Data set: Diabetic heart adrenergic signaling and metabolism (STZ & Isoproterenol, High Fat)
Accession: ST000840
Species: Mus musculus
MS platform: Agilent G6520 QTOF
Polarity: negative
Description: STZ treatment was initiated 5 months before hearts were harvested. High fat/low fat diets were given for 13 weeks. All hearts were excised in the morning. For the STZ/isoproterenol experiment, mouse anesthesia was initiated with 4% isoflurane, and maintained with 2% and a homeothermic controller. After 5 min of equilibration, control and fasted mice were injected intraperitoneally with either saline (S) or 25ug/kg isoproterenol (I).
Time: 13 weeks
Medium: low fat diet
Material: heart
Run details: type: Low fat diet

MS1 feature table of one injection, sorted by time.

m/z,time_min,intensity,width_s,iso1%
325.022,33.64,7.7e2,11,-
232.995,33.69,1.0e3,120,-
728.524,33.69,7.8e2,20,-
842.536,33.71,1.2e3,52,-
762.502,33.71,9.1e2,31,-
784.566,33.72,3.8e3,79,-
864.554,33.72,1.0e3,83,-
793.543,33.72,9.9e2,37,-
880.551,33.72,8.1e2,35,-
840.537,33.74,1.2e3,32,-
849.573,33.74,1.1e3,15,-
780.538,33.77,9.4e2,11,-
198.951,33.79,9.0e2,9,-
721.463,33.81,1.6e3,77,-
824.542,33.81,9.7e2,46,-
938.982,33.81,8.0e2,31,-
657.562,33.82,1.4e3,97,-
778.538,33.82,1.1e3,30,-
786.552,33.82,8.4e2,7,-
817.557,33.84,1.3e3,94,-
289.055,33.84,9.2e2,12,-
275.097,33.84,8.3e2,8,-
233.035,33.86,8.0e2,16,-
198.947,33.87,1.0e3,20,-
747.487,33.87,8.7e2,6,-
785.570,33.89,1.7e3,95,-
727.521,33.89,1.6e3,92,-
284.262,33.91,8.0e2,18,-
289.051,33.94,8.4e2,18,-
198.951,33.99,8.9e2,9,-
762.496,34.02,8.4e2,8,-
325.025,34.05,1.2e3,49,-
816.554,34.07,2.5e3,107,-
198.948,34.07,8.3e2,18,-
136.887,34.09,8.4e2,40,-
232.994,34.09,7.8e2,7,-
651.462,34.10,1.1e3,60,-
804.557,34.10,9.6e2,35,-
754.525,34.14,1.3e3,68,-
840.551,34.14,8.8e2,42,-
780.538,34.15,1.2e3,14,-
285.093,34.15,1.2e3,32,-
289.055,34.15,1.1e3,15,33
849.590,34.15,9.6e2,7,-
882.559,34.17,8.5e2,57,46
211.073,34.19,1.5e3,7,-
802.558,34.22,8.1e2,73,-
698.503,34.24,1.3e3,8,-
327.225,34.25,7.7e2,47,-
849.578,34.29,9.3e2,14,-
422.224,34.29,7.8e2,12,-
422.218,34.30,9.5e2,32,-
741.505,34.30,8.7e2,6,-
247.042,34.32,1.3e3,8,-
804.566,34.32,1.2e3,34,-
593.357,34.34,8.7e2,28,-
271.095,34.35,8.4e2,19,-
284.260,34.37,8.2e2,16,-
247.037,34.39,1.4e3,26,-
908.581,34.39,8.2e2,14,-
232.995,34.42,9.4e2,8,-
208.929,34.42,8.1e2,42,-
781.527,34.42,8.0e2,20,-
711.927,34.44,8.9e2,96,-
828.973,34.45,1.2e3,93,-
672.565,34.47,9.4e2,34,-
803.564,34.47,7.9e2,35,-
701.495,34.52,9.0e2,37,-
808.546,34.52,7.9e2,25,-
280.232,34.55,1.1e3,9,-
422.223,34.55,8.4e2,9,-
271.092,34.55,8.4e2,21,-
681.559,34.57,1.0e3,67,-
198.949,34.57,9.4e2,9,-
728.531,34.57,8.6e2,16,-
747.490,34.58,8.9e2,19,-
873.592,34.60,1.6e3,30,-
842.549,34.60,1.0e3,33,-
465.123,34.65,8.4e2,10,-
593.354,34.67,9.7e2,6,-
898.586,34.67,9.3e2,29,44
700.519,34.68,1.1e3,23,-
702.499,34.68,1.1e3,26,-
444.118,34.68,8.9e2,5,-
834.570,34.70,1.1e3,33,-
727.531,34.72,1.3e3,17,-
592.354,34.72,1.1e3,16,-
781.515,34.77,9.1e2,12,-
810.556,34.78,8.9e2,13,-
672.559,34.78,7.9e2,4,-
194.903,34.78,7.7e2,13,-
681.550,34.85,1.1e3,8,-
702.493,34.93,7.9e2,6,-
